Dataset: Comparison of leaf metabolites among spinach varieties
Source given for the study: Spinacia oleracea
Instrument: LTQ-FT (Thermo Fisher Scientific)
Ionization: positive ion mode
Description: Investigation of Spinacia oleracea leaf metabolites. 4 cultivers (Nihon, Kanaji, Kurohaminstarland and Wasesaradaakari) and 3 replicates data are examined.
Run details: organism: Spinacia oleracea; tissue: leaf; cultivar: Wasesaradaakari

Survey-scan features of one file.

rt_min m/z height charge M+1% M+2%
50.64 747.409 5.4e3 - - -
50.67 235.182 2.3e4 - - -
50.67 777.552 1.9e4 1 48 -
50.67 758.560 1.7e4 - - -
50.67 799.534 1.6e4 - - -
50.67 808.594 1.3e4 1 61 -
50.67 728.523 7.7e3 - - -
50.67 810.434 7.0e3 - - -
50.67 1065.638 5.9e3 - - -
50.71 738.478 1.2e4 - - -
50.74 382.029 1.5e4 - - -
50.74 816.511 1.0e4 - - -
50.74 614.484 8.9e3 - - -
50.74 794.542 8.6e3 - - -
50.74 189.018 8.1e3 - - -
50.74 380.038 6.3e3 - - -
50.77 1122.645 9.4e3 - - -
50.77 1102.731 4.9e3 - - -
50.81 376.042 2.6e4 - - -
50.81 644.591 1.9e4 - - -
50.84 617.420 5.2e4 - - -
50.84 583.414 1.5e4 - - -
50.84 619.422 1.2e4 - - -
50.84 635.430 1.1e4 - - -
50.88 601.425 3.3e4 1 51 -
50.88 188.019 1.1e4 - - -
50.88 620.452 5.0e3 - - -
50.91 599.409 3.3e4 1 33 -
50.94 742.538 1.9e4 - - -
50.98 236.184 5.2e4 - - -
50.98 609.264 2.3e4 - - -
50.98 188.019 1.2e4 - - -
50.98 1133.742 1.0e4 - - -
50.98 589.244 7.4e3 - - -
50.98 782.587 7.0e3 - - -
50.98 304.637 4.9e3 - - -
51.01 1100.713 2.5e4 - - -
51.01 1121.642 1.4e4 - - -
51.01 249.181 1.2e4 - - -
51.01 1118.658 7.5e3 1 58 -
51.01 235.171 3.7e3 - - -
51.04 835.544 9.8e3 - - -
51.04 570.458 7.6e3 - - -
51.04 1139.586 7.0e3 - - -
51.04 684.077 6.5e3 - - -
51.06 1253.528 9.0e3 - - -
51.09 968.595 1.5e4 1 43 -
51.09 469.354 1.5e4 - - -
51.09 1287.171 1.4e4 1 55 -
51.09 667.607 1.2e4 - - -
51.09 743.542 9.3e3 - - -
51.09 249.181 9.1e3 - - -
51.09 756.525 8.2e3 - - -
51.09 612.208 7.5e3 - - -
51.12 235.182 2.6e4 - - -
51.12 553.261 9.3e3 - - -
51.12 757.526 7.4e3 - - -
51.12 1118.759 5.6e3 - - -
51.12 304.645 5.3e3 - - -
51.15 379.038 4.9e4 - - -
51.15 1140.656 4.0e4 1 43 -
51.15 643.587 3.4e4 - - -
51.15 382.029 1.5e4 - - -
51.15 402.811 9.1e3 - - -
51.15 610.210 4.9e3 - - -
51.18 619.436 4.8e4 1 55 -
51.18 376.043 3.3e4 - - -
51.18 266.232 1.4e4 - - -
51.18 482.405 1.1e4 - - -
51.18 740.522 7.8e3 - - -
51.21 601.425 3.4e4 1 45 -
51.21 810.879 9.0e3 - - -
51.21 1126.689 8.1e3 - - -
51.24 811.919 1.0e4 - - -
51.24 1123.712 9.4e3 - - -
51.27 304.144 1.6e4 - - -
51.27 618.421 1.2e4 - - -
51.27 304.152 1.0e4 - - -
51.27 394.317 1.0e4 - - -
51.27 202.430 9.4e3 - - -
51.30 732.562 2.7e4 1 52 -
51.30 304.150 2.6e4 - - -
51.30 202.433 1.2e4 - - -
51.30 1101.721 1.2e4 - - -
51.32 841.466 1.8e4 - - -
51.35 303.651 2.8e4 - - -
51.35 608.257 1.8e4 - - -
51.35 202.432 1.3e4 - - -
51.38 607.321 1.8e4 1 30 -
51.41 303.640 2.8e4 2 44 -
51.41 303.649 2.7e4 2 39 -
51.41 607.250 1.5e4 - - -
51.41 655.276 1.4e4 - - -
51.41 1495.684 1.4e4 - - -
51.41 756.517 9.4e3 - - -
51.44 645.247 1.8e4 - - -
51.44 780.526 1.7e4 - - -
51.44 1215.598 1.4e4 - - -
51.44 607.330 7.4e3 - - -
51.48 236.179 6.2e3 - - -
51.51 1133.742 9.3e3 - - -
51.51 303.654 4.4e3 - - -
51.54 666.603 2.8e4 - - -
51.54 1106.671 1.1e4 - - -
51.54 757.524 4.0e3 - - -
51.57 304.144 1.2e4 - - -
51.59 540.612 2.7e4 - - -
51.59 1286.167 1.3e4 - - -
51.59 379.030 5.5e3 - - -
51.63 381.035 2.4e4 - - -
51.63 778.547 2.0e4 1 52 -
51.63 609.264 1.9e4 - - -
51.63 1101.634 4.0e3 - - -
51.66 610.211 6.2e3 - - -
51.69 266.232 1.4e4 - - -
51.69 615.498 1.1e4 - - -
51.69 756.523 4.5e3 - - -
51.72 235.182 3.4e4 - - -
51.72 956.631 3.1e4 1 47 -
51.72 469.353 1.6e4 - - -
51.72 249.181 1.3e4 - - -
51.72 683.575 1.2e4 - - -
51.72 727.363 1.2e4 - - -
51.72 482.405 1.1e4 - - -
51.72 188.021 7.0e3 - - -
51.76 1084.690 1.2e4 - - -
51.76 1120.728 1.1e4 - - -
51.76 380.041 3.9e3 - - -
51.79 740.522 6.6e3 - - -
51.83 376.033 4.8e4 - - -
51.83 378.030 2.5e4 - - -
51.83 683.074 1.3e4 - - -
51.83 1088.635 1.1e4 - - -
51.83 810.379 6.4e3 - - -
51.83 616.501 6.0e3 - - -
51.89 189.017 8.8e3 - - -
51.93 236.184 5.2e4 - - -
51.93 188.019 9.8e3 - - -
51.93 824.553 7.9e3 - - -
51.96 666.551 1.6e4 - - -
51.96 680.567 1.1e4 - - -
51.96 810.434 5.7e3 - - -
51.96 1139.591 4.9e3 - - -
52.00 378.026 2.0e4 - - -
52.00 304.641 9.5e3 - - -
52.00 984.853 8.3e3 - - -
52.03 541.281 9.7e3 - - -
52.03 1288.172 7.2e3 - - -
52.07 667.607 1.0e4 - - -
52.07 394.317 8.7e3 - - -
52.07 699.595 8.0e3 - - -
52.07 667.554 7.2e3 - - -
52.07 380.023 6.3e3 - - -
52.07 377.033 5.3e3 - - -
52.10 780.526 1.0e4 - - -
52.14 381.035 2.0e4 - - -
52.14 778.510 1.8e4 1 42 -
52.14 783.465 1.3e4 - - -
52.14 700.535 1.1e4 - - -
52.14 792.526 1.1e4 - - -
52.14 1106.670 9.7e3 - - -
52.14 1114.728 8.0e3 - - -
52.14 394.326 6.8e3 - - -
52.14 189.017 6.1e3 - - -
52.17 617.420 2.2e4 1 37 -
52.17 609.263 1.8e4 1 32 -
52.17 619.436 1.5e4 - - -
52.17 615.404 6.8e3 - - -
52.20 419.294 1.5e4 - - -
52.20 1084.689 7.7e3 - - -
52.20 552.499 7.4e3 - - -
52.23 553.261 1.5e4 - - -
52.23 1126.687 1.1e4 - - -
52.23 800.444 6.4e3 - - -
52.23 1123.742 4.0e3 - - -
52.26 1139.653 5.2e4 - - -
52.26 379.038 4.1e4 - - -
52.26 583.414 2.8e4 - - -
52.26 611.287 2.6e4 - - -
52.26 601.425 2.5e4 1 50 -
52.26 599.409 2.3e4 1 43 -
52.26 607.264 1.5e4 - - -
52.26 188.019 1.2e4 - - -
52.26 1124.617 9.8e3 - - -
52.26 716.582 5.4e3 - - -
52.30 376.029 2.5e4 - - -
52.30 584.423 2.2e4 - - -
52.30 585.431 1.6e4 1 33 -
52.30 402.811 1.0e4 - - -
52.30 304.641 8.3e3 - - -
52.30 189.018 7.5e3 - - -
52.30 470.357 7.3e3 - - -
52.30 304.645 4.9e3 - - -
52.33 810.880 6.8e3 - - -
52.36 304.636 4.1e3 - - -
52.39 188.019 1.0e4 - - -
52.43 607.255 4.8e4 1 33 -
52.43 1122.644 1.0e4 - - -
52.43 684.076 9.3e3 - - -
52.43 380.037 7.8e3 - - -
